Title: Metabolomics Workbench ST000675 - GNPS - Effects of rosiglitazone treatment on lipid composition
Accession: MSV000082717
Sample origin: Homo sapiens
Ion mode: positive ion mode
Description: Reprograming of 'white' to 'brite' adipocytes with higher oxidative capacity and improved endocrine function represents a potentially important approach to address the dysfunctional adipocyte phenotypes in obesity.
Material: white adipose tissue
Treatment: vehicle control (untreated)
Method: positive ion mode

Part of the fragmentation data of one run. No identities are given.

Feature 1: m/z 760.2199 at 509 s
147.064/1
207.031/1
221.087/9
222.085/2
223.078/3
281.051/20
282.054/12
283.049/7
297.111/3
314.287/3
341.028/3
343.013/1
355.067/2
355.090/1
356.072/2
357.068/4
384.314/7
417.038/4
429.084/3
430.097/2
431.074/3
503.105/6
504.081/3
505.106/8
553.502/5
575.489/5
742.608/1
760.221/100

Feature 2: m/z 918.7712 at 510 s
461.329/8
489.352/7
549.480/11
575.501/46
576.511/7
577.515/48
589.517/28
601.473/42
603.501/19
603.527/14
613.473/25
615.495/15
619.464/30
620.526/6
621.488/10
627.467/43
645.466/25
647.472/7
758.596/6
759.613/20
773.633/7
823.460/6
865.701/32
867.690/7
869.729/7
883.718/100
900.724/13
901.717/70

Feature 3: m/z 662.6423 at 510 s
252.269/1
264.267/13
266.283/4
278.284/29
282.282/1
296.290/4
315.277/2
361.269/1
379.288/2
405.306/2
407.316/6
434.314/2
462.361/3
518.421/1
614.625/4
626.622/13
627.517/2
627.552/2
627.613/3
644.628/100
645.542/1
645.569/8
662.643/20

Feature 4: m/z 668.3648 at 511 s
239.237/2
251.237/2
265.254/2
355.287/2
369.086/7
369.299/41
381.301/10
383.316/28
395.314/58
397.331/10
409.332/65
423.346/5
425.367/2
451.381/2
493.422/2
521.456/2
535.475/5
549.483/6
561.712/2
563.502/100
577.518/4
591.537/3
633.569/4
635.309/3
651.343/7
651.561/3
666.440/1
668.356/2

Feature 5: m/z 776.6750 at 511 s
88.079/1
88.114/35
313.275/2
461.365/1
465.395/7
467.413/2
477.353/1
479.371/1
491.412/2
493.431/2
503.373/2
505.386/1
519.439/5
521.455/3
522.460/1
531.397/1
545.457/3
547.472/11
548.479/1
549.488/2
551.496/1
573.487/12
575.503/20
577.516/1
601.524/2
759.583/1
759.610/3
776.666/100

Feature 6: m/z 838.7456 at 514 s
88.113/14
313.275/4
509.451/6
519.444/8
520.447/18
521.451/29
522.459/34
523.464/32
545.460/9
546.456/13
547.468/36
548.475/58
549.480/58
550.488/10
551.495/15
573.489/7
574.491/16
575.492/29
576.502/11
577.509/15
578.532/5
602.524/14
603.532/21
653.554/3
785.696/7
802.696/9
803.702/100
821.710/31

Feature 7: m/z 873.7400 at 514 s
59.063/6
217.160/6
263.166/14
264.176/7
548.478/9
574.493/11
575.485/7
575.505/11
576.447/5
576.507/45
577.506/13
577.527/20
578.480/9
590.487/11
591.488/17
599.439/10
599.508/8
600.436/26
600.498/12
602.466/7
616.523/9
617.504/43
619.513/8
838.695/55
855.669/7
855.713/8
855.746/8
856.672/100

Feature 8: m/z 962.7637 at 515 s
265.253/1
339.290/2
463.383/1
491.374/1
493.389/9
503.377/1
529.387/1
531.406/1
533.420/2
539.394/2
545.418/4
553.410/2
559.432/2
565.410/2
575.502/2
577.518/12
603.532/16
629.476/2
655.492/1
663.485/1
792.662/1
827.657/1
838.661/2
893.706/1
893.731/1
911.729/1
927.728/1
962.763/100

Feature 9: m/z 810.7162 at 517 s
493.423/24
495.440/45
510.426/3
511.425/4
519.439/54
521.456/82
522.459/5
523.469/42
536.437/3
537.443/9
539.461/4
547.470/34
549.486/29
551.495/7
564.470/4
565.473/7
575.504/25
576.511/3
577.515/19
592.504/5
593.504/9
603.533/2
604.531/3
605.540/5
621.539/2
775.680/29
793.688/28
810.711/100

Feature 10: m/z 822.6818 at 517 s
479.376/2
509.461/3
521.383/11
521.449/5
522.418/3
523.397/23
525.420/6
531.442/3
533.445/1
535.470/3
545.460/1
549.436/5
549.480/14
551.467/4
563.497/2
575.499/3
577.473/2
577.504/3
577.526/1
579.513/2
603.536/17
605.533/4
773.617/2
787.636/2
787.682/10
805.653/3
805.694/2
822.693/100

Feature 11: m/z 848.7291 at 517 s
521.435/2
523.471/6
531.443/3
533.459/3
535.471/5
545.450/3
547.472/14
549.461/12
551.462/4
557.451/2
559.471/7
561.485/6
571.473/4
573.487/3
575.429/6
575.504/8
577.477/16
585.479/2
589.477/2
591.487/2
592.500/2
603.502/2
603.531/2
629.548/2
795.674/4
813.690/34
831.673/11
848.721/100

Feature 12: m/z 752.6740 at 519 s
88.078/1
88.115/36
183.176/1
339.298/1
383.309/1
439.373/1
451.345/1
453.351/1
453.373/1
465.396/1
467.415/1
479.372/3
493.423/17
495.440/1
507.398/1
521.456/47
523.471/1
535.426/1
549.488/17
551.504/1
563.501/1
575.503/1
576.498/1
577.518/10
605.548/3
735.602/2
752.668/100

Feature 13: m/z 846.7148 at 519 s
533.455/8
535.471/2
545.457/2
546.420/2
547.438/14
548.480/3
549.452/21
550.489/2
551.460/3
561.459/4
573.452/8
573.482/4
574.490/3
575.492/17
577.516/5
587.482/4
589.481/3
590.483/3
601.512/8
603.497/3
615.495/6
617.519/3
629.518/3
661.615/2
811.668/8
828.701/3
829.682/21
846.716/100

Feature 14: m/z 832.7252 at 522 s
203.139/2
219.172/2
277.214/9
339.290/2
519.437/22
521.454/24
523.466/10
533.416/23
535.434/19
545.454/3
547.472/22
549.487/7
559.432/42
561.451/28
573.488/9
575.503/15
577.516/12
587.464/28
589.481/15
597.482/2
599.500/2
601.515/8
603.531/6
615.495/37
617.523/3
779.640/2
797.656/14
815.674/100

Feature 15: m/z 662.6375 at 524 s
250.251/4
262.254/51
276.263/3
278.285/2
280.251/1
280.262/6
287.238/2
326.301/4
382.406/4
382.419/1
384.322/5
405.289/2
406.305/3
552.504/10
574.497/8
626.620/4
626.637/9
644.628/100

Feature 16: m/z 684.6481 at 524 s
71.052/1
239.237/2
240.240/2
265.253/2
266.257/3
267.260/1
383.316/24
384.320/46
385.323/36
409.332/35
410.335/73
411.339/67
412.351/4
413.354/4
438.367/1
439.371/1
550.491/4
551.494/11
577.520/8
578.522/31
579.524/100
667.577/3

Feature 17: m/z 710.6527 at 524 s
409.331/44
410.336/98
411.340/100
412.351/48
413.355/38
435.346/13
436.349/24
437.356/38
438.366/32
439.369/27
464.383/14
465.387/18
491.407/13
492.411/33
493.416/55
495.430/7
519.441/9
520.444/31
521.448/52
522.457/9
523.463/18
548.476/13
549.479/26
576.506/28
577.509/75
604.536/18
605.541/74
693.594/11

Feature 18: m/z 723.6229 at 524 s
59.064/16
95.089/1
121.102/1
133.101/1
135.117/1
159.116/1
203.181/1
204.185/1
213.165/1
271.245/1
283.250/1
284.248/1
407.362/1
408.369/1
410.324/1
425.377/1
425.389/1
426.378/2
453.210/1
520.428/1
580.361/1
632.626/1
688.608/2
706.499/25
706.580/1
706.616/1
706.638/1
723.621/100

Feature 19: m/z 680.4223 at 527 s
123.116/1
135.117/3
239.238/4
245.232/4
263.240/2
381.305/27
383.318/58
407.314/98
409.326/32
409.340/9
495.261/7
501.483/1
551.311/8
575.500/100
577.506/3
577.519/5
607.396/40
645.561/2
645.586/2
663.452/60
663.538/13
663.587/5

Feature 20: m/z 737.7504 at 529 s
436.351/35
437.353/77
438.363/96
439.368/87
440.373/59
464.380/14
465.384/26
466.384/18
490.397/12
491.401/17
492.405/27
493.417/11
494.420/11
518.427/11
519.429/20
520.439/29
521.446/18
522.446/16
547.465/15
548.469/26
549.477/24
550.481/29
575.496/15
576.495/21
602.526/14
603.527/45
604.529/100
720.609/37

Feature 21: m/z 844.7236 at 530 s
261.222/5
313.277/3
499.378/5
545.431/4
545.459/5
547.468/4
548.473/4
549.493/41
551.510/3
561.452/3
562.461/3
564.444/3
571.428/3
571.471/15
573.490/7
575.507/4
577.520/5
587.459/3
588.461/3
589.486/6
590.485/7
599.504/6
603.542/3
616.501/7
621.483/3
809.634/6
809.684/12
827.707/100

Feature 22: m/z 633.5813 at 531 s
85.105/1
121.105/1
133.103/1
252.265/2
264.265/3
264.277/5
265.272/16
275.195/1
276.204/2
277.217/7
282.274/1
283.288/2
293.209/5
294.198/2
294.218/3
295.222/8
295.239/4
295.246/1
545.433/1
615.521/2
615.618/4
615.642/4
616.638/4
616.649/2
633.582/100

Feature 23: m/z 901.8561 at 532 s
291.195/9
292.202/6
550.488/3
575.493/6
575.516/4
576.508/15
577.522/4
587.487/4
588.504/4
600.507/4
601.483/3
601.517/6
602.461/8
602.512/14
603.473/11
604.469/21
604.538/4
605.549/4
617.528/3
627.459/17
628.465/37
630.482/3
848.710/3
865.759/4
866.725/50
883.706/4
883.745/8
884.704/100

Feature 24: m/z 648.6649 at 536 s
262.252/2
282.316/23
291.115/1
300.326/3
347.179/2
348.180/2
366.379/2
385.229/1
441.297/1
442.291/4
592.402/3
630.650/32
631.610/1
648.662/100

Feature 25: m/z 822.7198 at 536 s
161.132/8
507.440/2
509.454/9
521.422/4
521.459/3
522.454/4
523.433/12
525.393/58
535.471/6
537.466/5
547.473/4
548.478/6
549.464/26
550.490/9
551.468/4
563.463/12
563.499/2
575.501/3
576.505/2
577.485/13
591.501/3
599.500/100
605.519/3
605.550/3
631.569/4
804.726/3
805.643/14
805.692/6

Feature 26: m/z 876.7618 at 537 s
261.221/3
523.468/2
547.472/2
549.487/5
551.498/2
559.470/11
561.486/14
563.498/9
573.487/8
575.501/22
577.491/27
578.489/3
579.494/5
585.488/9
587.502/7
589.515/6
591.496/3
599.504/9
601.517/5
603.461/9
603.533/6
605.507/15
617.507/2
631.504/2
823.715/6
841.725/82
859.721/11
876.756/100

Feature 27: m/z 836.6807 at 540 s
253.217/3
281.249/2
313.275/1
489.398/1
495.444/1
517.421/1
521.457/49
522.461/1
523.473/19
535.434/2
537.451/51
545.454/2
549.488/69
550.493/1
551.500/3
562.456/3
563.467/100
565.483/41
575.504/5
577.518/20
590.482/1
591.498/74
593.513/9
603.536/2
619.529/41
801.693/4
819.702/22
834.056/1

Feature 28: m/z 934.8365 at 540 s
88.115/10
277.215/9
339.287/6
491.372/15
493.389/8
521.419/6
575.500/9
577.514/27
589.483/8
599.504/7
601.517/14
603.531/31
605.549/58
615.497/70
616.503/5
617.512/78
619.527/14
633.505/12
635.521/24
643.526/17
661.538/7
775.642/41
881.758/21
883.761/19
899.769/100
916.784/7
917.729/27
917.776/18

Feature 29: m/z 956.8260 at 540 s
88.115/13
303.235/6
339.290/6
575.504/13
589.482/7
601.519/51
603.535/14
613.482/7
615.493/8
623.505/15
625.517/8
627.531/32
629.476/10
629.555/16
631.488/8
639.498/41
641.515/24
649.523/6
657.509/13
659.522/7
665.515/17
781.636/8
821.666/14
903.743/44
905.757/100
921.753/95
938.775/26
939.762/7

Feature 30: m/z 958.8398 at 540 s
88.114/21
575.511/5
577.516/17
601.523/12
602.521/13
603.530/39
604.532/6
605.537/8
613.484/6
625.516/5
627.533/9
628.539/6
629.546/17
640.501/13
641.513/25
642.520/8
643.514/8
651.521/5
659.526/18
661.537/9
667.527/12
823.667/8
905.751/39
906.771/6
907.762/64
923.761/100
940.778/21
941.774/16

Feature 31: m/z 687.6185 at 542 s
383.315/1
385.322/2
411.349/6
412.351/19
413.355/27
414.354/17
439.376/2
440.379/7
441.388/9
442.388/9
467.409/1
468.412/6
469.415/10
470.419/10
496.442/3
497.444/8
498.451/8
524.477/4
525.478/6
526.474/8
551.494/2
552.502/4
553.512/10
554.510/17
580.533/1
582.539/2
659.619/5
687.619/100

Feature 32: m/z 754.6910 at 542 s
88.082/1
88.114/39
211.208/1
467.408/3
481.400/1
495.440/9
509.420/1
523.470/56
524.482/1
525.475/1
537.485/1
551.502/33
577.511/2
579.534/1
737.630/2
754.685/100

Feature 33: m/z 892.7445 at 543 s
339.290/1
573.484/6
574.489/16
575.499/28
576.506/19
577.511/19
578.519/2
579.527/2
593.511/2
599.503/4
600.506/13
601.511/19
602.522/14
603.528/22
604.538/1
605.539/2
618.517/1
619.523/2
839.732/6
856.744/7
857.748/100
874.768/2
875.758/14

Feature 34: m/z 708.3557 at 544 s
339.289/7
407.309/32
409.333/76
411.348/44
411.382/31
426.382/8
435.349/46
437.371/24
463.382/12
491.401/34
575.483/7
575.508/14
603.533/100
673.607/20

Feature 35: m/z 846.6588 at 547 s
102.128/1
161.132/6
261.221/1
293.226/2
311.239/2
313.273/3
501.394/34
547.439/1
549.487/3
550.494/3
551.482/1
551.502/3
563.464/1
573.395/11
573.489/4
575.509/1
587.467/1
589.477/1
590.486/6
591.502/1
592.500/2
617.508/1
618.513/2
623.499/29
811.717/1
829.640/3
829.726/11
846.662/100

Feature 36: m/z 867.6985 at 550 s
311.259/2
524.476/2
548.476/2
549.486/46
550.490/95
551.502/8
552.506/14
553.507/2
575.505/43
576.508/91
577.518/21
578.522/69
579.522/2
580.536/2
587.463/2
589.479/2
592.506/2
593.507/4
594.514/6
603.530/8
604.539/16
611.462/2
613.481/2
831.738/4
832.746/50
849.746/3
850.755/39
867.708/100

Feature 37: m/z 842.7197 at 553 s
88.114/5
240.241/1
522.460/2
523.469/7
524.477/15
525.479/17
545.423/2
545.453/1
549.486/15
550.490/39
551.496/47
552.507/28
553.509/29
568.495/1
569.494/3
573.486/2
577.519/9
578.525/6
579.527/8
601.513/3
602.524/9
806.726/2
807.731/13
824.729/1
825.633/1
825.661/4
825.743/17
842.713/100

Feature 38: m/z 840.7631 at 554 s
313.275/2
517.418/2
518.432/5
519.433/4
520.441/2
521.456/9
523.472/35
524.475/9
525.479/10
543.438/4
544.443/3
545.449/5
549.487/100
551.503/87
552.506/3
553.511/3
565.484/5
566.485/21
567.491/24
577.520/14
578.527/2
579.529/4
594.519/6
595.518/9
599.497/2
805.723/14
823.676/9
823.734/19

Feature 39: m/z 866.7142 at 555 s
313.272/2
547.471/3
549.486/84
550.490/3
551.501/28
566.488/2
567.489/3
575.502/95
576.508/1
577.517/100
578.525/2
579.522/2
591.500/1
592.499/3
593.508/9
603.531/8
620.532/1
621.536/2
831.740/31
849.750/22

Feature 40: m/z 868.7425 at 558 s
88.114/7
313.273/3
523.468/5
549.485/18
550.488/34
551.496/67
552.503/27
553.506/27
567.484/3
568.501/3
575.501/16
576.505/49
577.512/100
578.520/58
579.524/65
580.532/3
593.504/5
594.500/6
595.518/10
603.532/3
604.535/2
605.546/5
622.534/2
623.536/2
832.746/3
833.748/39
850.753/3
851.759/37

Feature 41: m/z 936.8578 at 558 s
88.113/19
575.501/14
577.519/39
578.524/35
579.525/26
599.505/14
601.516/38
602.519/42
603.525/65
604.534/35
605.542/58
606.561/16
607.558/20
615.494/16
617.512/51
618.518/38
619.523/49
637.485/22
644.536/20
645.536/26
663.501/21
663.555/16
867.771/17
883.768/30
885.780/100
901.777/98
918.806/23
919.738/59

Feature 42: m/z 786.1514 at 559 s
88.111/10
161.143/3
201.133/4
250.252/28
453.391/11
483.379/9
487.375/13
487.384/16
488.477/45
488.490/15
488.506/30
513.376/7
513.386/8
513.396/2
524.480/12
525.489/5
527.412/18
549.495/10
550.495/5
551.507/7
554.521/7
563.508/100
575.488/7
577.514/2
578.512/2
599.500/5
603.531/42
768.673/11

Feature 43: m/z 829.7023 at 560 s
59.063/3
177.129/2
221.149/2
313.275/2
527.403/3
533.454/2
549.384/1
551.491/3
555.388/1
556.405/4
563.502/4
573.439/2
573.487/2
574.485/1
576.501/8
577.507/1
601.510/3
601.546/1
603.531/1
604.537/3
605.542/3
623.491/3
625.529/2
744.605/1
744.635/4
811.774/3
812.652/19
829.695/100

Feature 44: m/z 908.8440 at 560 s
259.205/4
261.221/9
277.217/15
313.274/4
341.306/4
467.372/3
505.390/3
533.417/3
571.467/4
573.487/22
575.505/5
577.518/15
579.533/100
589.482/68
591.512/4
597.488/3
599.502/8
601.518/30
617.513/74
749.632/3
790.694/4
839.750/6
855.734/19
857.758/35
873.754/43
890.773/19
891.704/5
891.771/3

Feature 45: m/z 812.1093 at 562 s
88.114/43
89.117/14
116.144/25
117.146/7
293.229/11
467.413/51
467.438/6
515.408/12
522.463/9
524.460/15
525.409/9
537.442/15
539.424/26
550.487/30
551.492/9
551.507/28
552.490/69
575.495/6
576.505/13
578.493/10
578.522/59
578.545/10
579.526/100
580.525/75
589.526/29
597.487/13
623.506/7
794.707/8

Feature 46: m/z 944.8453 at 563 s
289.250/2
339.291/1
577.516/2
599.503/8
600.507/2
601.518/11
603.530/11
617.503/1
619.524/1
625.514/1
627.532/29
629.547/13
631.563/2
644.527/1
645.533/4
646.547/2
647.548/3
653.538/1
891.773/5
895.731/1
909.785/100
926.812/1
927.792/8

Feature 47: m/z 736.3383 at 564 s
229.185/3
237.224/3
437.359/100
439.362/4
439.384/42
463.378/54
463.396/22
465.401/20
491.419/41
493.439/4
495.439/12
519.437/38
521.455/21
547.478/50
549.466/13
549.491/50
551.500/13
575.498/31
577.523/36
603.513/5
603.546/14
631.571/19

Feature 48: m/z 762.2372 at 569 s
252.274/12
467.405/65
489.382/100
489.412/50
491.392/50
575.489/36
577.526/91

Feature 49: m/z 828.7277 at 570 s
161.132/7
261.222/5
505.421/4
507.440/4
526.396/4
527.409/17
528.411/42
529.414/53
531.439/68
533.454/64
543.439/10
545.455/9
546.524/3
547.470/9
557.449/10
569.456/5
571.473/9
573.489/7
583.473/7
585.489/13
597.486/36
599.504/26
603.539/13
604.536/73
605.540/100
793.669/10
810.760/3
811.677/52

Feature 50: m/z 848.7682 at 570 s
74.099/2
88.115/3
102.129/33
311.263/2
549.417/1
549.482/1
549.508/1
551.485/1
551.509/2
552.484/3
561.494/2
561.536/1
563.472/1
563.517/2
575.462/3
575.505/14
577.519/4
578.518/2
589.520/8
590.487/2
591.488/2
592.505/3
603.534/2
620.529/1
830.786/1
831.702/2
831.740/1
848.762/100

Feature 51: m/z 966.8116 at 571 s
263.196/1
313.262/1
576.495/2
577.515/4
591.495/2
601.518/3
603.527/8
605.551/4
617.512/7
619.529/10
621.490/3
621.535/3
647.501/3
649.508/1
651.520/5
653.546/7
655.564/1
665.524/1
667.513/5
667.537/9
669.536/3
693.541/6
931.772/5
931.803/4
948.754/1
948.794/2
949.774/26
966.802/100
